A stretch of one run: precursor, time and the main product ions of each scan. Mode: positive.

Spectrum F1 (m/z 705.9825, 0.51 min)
183.950/9
248.920/7
251.930/12
309.957/8
351.960/16
374.188/11
455.981/7
472.779/7
472.981/9
491.720/8
602.029/36
608.726/11
617.978/7
621.257/8
644.012/100
644.930/8
645.029/12
705.983/79

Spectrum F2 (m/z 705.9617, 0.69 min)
237.045/7
290.934/11
291.993/7
472.691/9
478.974/7
517.991/12
518.023/14
535.753/8
540.009/8
562.414/10
582.019/9
602.028/28
622.025/15
643.936/10
644.009/100
645.006/11
667.908/10
685.964/8

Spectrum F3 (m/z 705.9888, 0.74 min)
182.972/5
248.916/5
374.910/5
393.989/5
417.427/5
438.976/5
582.009/6
602.020/38
623.042/7
643.905/6
643.950/5
644.012/100
645.017/29
646.019/5
685.974/8
687.578/5
703.989/9
705.983/69

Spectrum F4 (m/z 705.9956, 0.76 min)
88.062/8
168.002/11
254.929/15
264.940/10
352.023/13
531.734/7
535.952/7
539.998/10
562.027/8
595.741/9
602.023/48
629.727/8
644.015/100
645.006/21
653.867/8
677.004/10
677.974/12
703.975/8

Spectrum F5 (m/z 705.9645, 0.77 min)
84.955/6
249.969/6
249.999/6
268.930/6
290.950/6
374.017/6
411.871/12
517.794/8
522.183/8
598.703/8
602.024/21
631.889/6
632.010/8
644.011/100
645.019/16
685.979/7
703.998/13
705.974/87

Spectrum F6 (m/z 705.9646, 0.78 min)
354.962/6
371.100/5
395.014/6
415.973/5
477.976/6
518.013/9
538.027/5
539.989/5
582.001/7
582.033/7
602.021/30
603.021/9
604.026/8
638.695/6
644.007/100
645.010/19
645.517/6
703.983/8

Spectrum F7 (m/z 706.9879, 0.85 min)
84.957/6
88.110/7
89.110/7
90.977/8
164.959/5
172.843/5
290.911/9
346.882/5
371.976/6
373.956/5
460.967/6
602.034/33
623.041/5
639.961/7
644.006/100
645.014/7
700.150/5
706.988/24

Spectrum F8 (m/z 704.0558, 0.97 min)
77.990/7
80.948/7
84.959/6
227.962/6
316.952/7
371.974/6
495.942/6
526.989/6
540.007/7
582.011/9
602.021/28
608.982/8
616.811/7
644.008/100
645.018/8
667.006/12
678.995/7
685.978/6

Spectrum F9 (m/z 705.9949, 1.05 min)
86.099/12
186.963/6
188.012/11
227.930/6
398.961/6
415.960/6
455.982/6
515.955/10
582.005/9
597.973/5
602.016/39
603.041/8
637.983/6
644.007/100
644.826/6
644.994/14
647.034/5
677.972/8

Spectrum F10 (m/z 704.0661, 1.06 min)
82.941/3
83.019/4
86.097/4
190.947/3
373.958/4
395.960/3
414.957/3
518.017/3
582.008/7
602.017/11
606.555/3
615.952/3
640.680/3
644.010/100
644.762/3
645.017/9
655.736/3
669.186/3

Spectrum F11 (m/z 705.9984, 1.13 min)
87.090/6
172.963/9
287.000/8
331.925/7
336.940/5
338.870/5
352.008/8
373.968/5
450.408/8
517.981/4
577.961/4
602.013/17
631.690/5
644.009/100
645.014/5
672.887/5
678.951/6
685.975/8

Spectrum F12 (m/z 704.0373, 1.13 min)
80.951/8
84.959/6
227.920/6
268.917/6
373.965/6
426.433/9
448.786/7
509.749/5
560.960/5
602.021/17
622.027/8
644.009/100
644.206/5
644.366/7
645.011/22
685.739/7
685.961/6
698.470/5

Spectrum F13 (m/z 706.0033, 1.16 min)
84.911/6
290.090/7
332.996/6
333.728/9
384.895/9
393.974/6
434.962/7
496.424/7
555.962/6
562.029/6
581.988/6
602.021/10
616.769/7
620.639/6
644.012/100
645.014/14
668.032/6
685.969/8

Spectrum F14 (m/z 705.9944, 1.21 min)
80.948/6
84.958/6
89.071/6
102.970/6
289.948/5
367.266/7
435.981/5
460.781/7
518.005/8
602.031/39
602.619/6
602.984/11
622.034/5
644.011/62
645.006/6
645.360/6
660.975/5
705.985/100

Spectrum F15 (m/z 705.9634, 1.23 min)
167.997/7
172.026/7
212.082/6
309.938/8
331.953/13
373.954/9
393.969/7
446.820/6
582.034/9
600.725/7
602.025/30
622.045/8
644.012/100
645.017/15
653.851/9
660.748/6
685.945/7
686.973/10

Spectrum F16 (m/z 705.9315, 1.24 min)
82.944/10
83.022/10
84.957/14
226.980/8
248.940/11
249.927/8
274.930/9
290.922/9
331.809/8
457.047/8
498.689/7
518.004/15
602.022/42
622.972/7
643.938/8
644.009/100
644.998/32
685.987/9

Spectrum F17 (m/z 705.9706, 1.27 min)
82.944/6
84.960/5
181.963/5
233.981/6
244.788/5
298.865/5
522.013/6
602.022/22
608.800/5
622.021/5
644.010/100
644.360/6
645.004/20
646.005/8
677.975/8
678.010/7
685.974/8
705.978/82

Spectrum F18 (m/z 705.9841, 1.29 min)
478.007/5
498.998/5
517.934/7
518.002/5
538.018/9
539.982/6
541.043/6
582.020/12
593.128/9
602.028/19
624.039/6
644.014/96
645.006/13
646.009/7
667.118/5
677.980/6
685.970/10
705.983/100

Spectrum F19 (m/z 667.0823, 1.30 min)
225.995/6
229.924/7
287.947/5
333.252/4
366.796/9
435.985/5
478.986/7
531.698/5
539.989/7
540.985/5
558.019/7
568.477/7
579.803/5
621.933/10
622.030/100
623.033/23
641.012/10
650.769/6

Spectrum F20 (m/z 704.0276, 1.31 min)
84.960/8
207.958/6
227.960/6
267.943/6
312.920/8
359.245/5
430.228/7
500.840/6
533.957/5
582.013/5
601.973/7
602.023/29
603.026/5
643.930/8
644.008/100
645.016/21
658.985/6
685.988/6

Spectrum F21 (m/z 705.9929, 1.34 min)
82.945/11
125.990/5
229.043/5
288.932/4
394.818/5
502.996/4
538.008/7
582.010/8
592.325/5
597.237/5
602.027/16
612.704/4
642.867/6
644.010/100
645.008/15
657.978/4
685.971/7
691.494/5

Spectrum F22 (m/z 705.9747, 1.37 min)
84.958/6
86.907/5
267.946/5
317.761/6
331.955/7
380.006/6
393.982/6
497.997/9
520.468/6
562.001/13
582.011/6
602.025/24
603.016/10
622.023/8
644.016/64
645.010/9
685.981/8
705.981/100

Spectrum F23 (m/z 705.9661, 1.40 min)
165.941/5
185.953/7
265.943/7
335.969/5
354.943/8
497.916/8
521.182/5
535.963/9
582.009/9
602.022/24
644.008/100
645.011/10
645.028/12
658.675/5
665.937/6
686.971/5
687.954/9
705.973/60

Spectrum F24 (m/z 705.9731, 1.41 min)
88.114/5
245.940/7
246.922/6
279.792/7
288.931/6
331.952/5
384.853/5
455.996/5
462.853/7
485.189/7
582.022/11
602.035/8
644.015/100
644.379/5
645.007/21
657.988/5
677.979/5
685.886/5

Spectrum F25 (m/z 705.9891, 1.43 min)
87.092/5
102.972/4
230.978/6
311.945/6
330.934/5
412.038/5
518.003/9
519.997/4
553.295/6
602.029/16
610.591/4
637.925/6
644.008/100
645.014/13
654.932/5
685.995/7
703.985/8
705.979/90

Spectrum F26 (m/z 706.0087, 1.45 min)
80.947/4
82.950/4
168.007/3
254.921/4
391.977/3
408.003/7
422.972/4
455.984/4
533.298/4
602.028/11
618.896/3
634.857/5
643.861/4
644.009/100
645.009/8
645.990/5
677.996/4
685.975/11

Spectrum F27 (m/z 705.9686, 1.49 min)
172.994/8
308.941/6
327.931/6
349.968/5
385.916/8
493.077/7
498.993/8
538.013/11
573.621/6
578.960/7
602.024/31
603.023/9
643.948/8
644.011/100
645.009/24
677.799/6
685.966/17
705.971/50

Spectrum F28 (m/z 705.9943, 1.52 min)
84.959/12
171.945/10
265.945/10
393.968/16
406.744/10
437.981/11
479.014/10
538.021/12
578.711/10
582.009/11
583.026/10
586.389/10
601.261/11
602.023/22
602.283/10
644.015/100
645.010/25
685.985/14

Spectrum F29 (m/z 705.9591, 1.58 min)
226.976/6
373.968/5
391.975/6
393.970/6
446.745/5
495.160/5
539.014/6
553.951/5
561.646/11
592.740/5
602.038/12
622.038/5
622.815/5
643.781/6
644.012/100
645.015/23
659.117/8
660.330/6

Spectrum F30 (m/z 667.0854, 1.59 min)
245.946/7
249.927/8
306.935/6
311.941/8
351.954/8
352.929/7
477.990/13
515.934/7
531.793/7
539.977/12
539.998/11
558.007/11
562.759/8
572.818/7
579.815/8
596.765/7
622.027/100
623.023/17

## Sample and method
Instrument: maXis
Study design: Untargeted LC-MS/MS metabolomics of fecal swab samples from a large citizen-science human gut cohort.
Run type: blank
Dataset: AmericanGut3K dataset
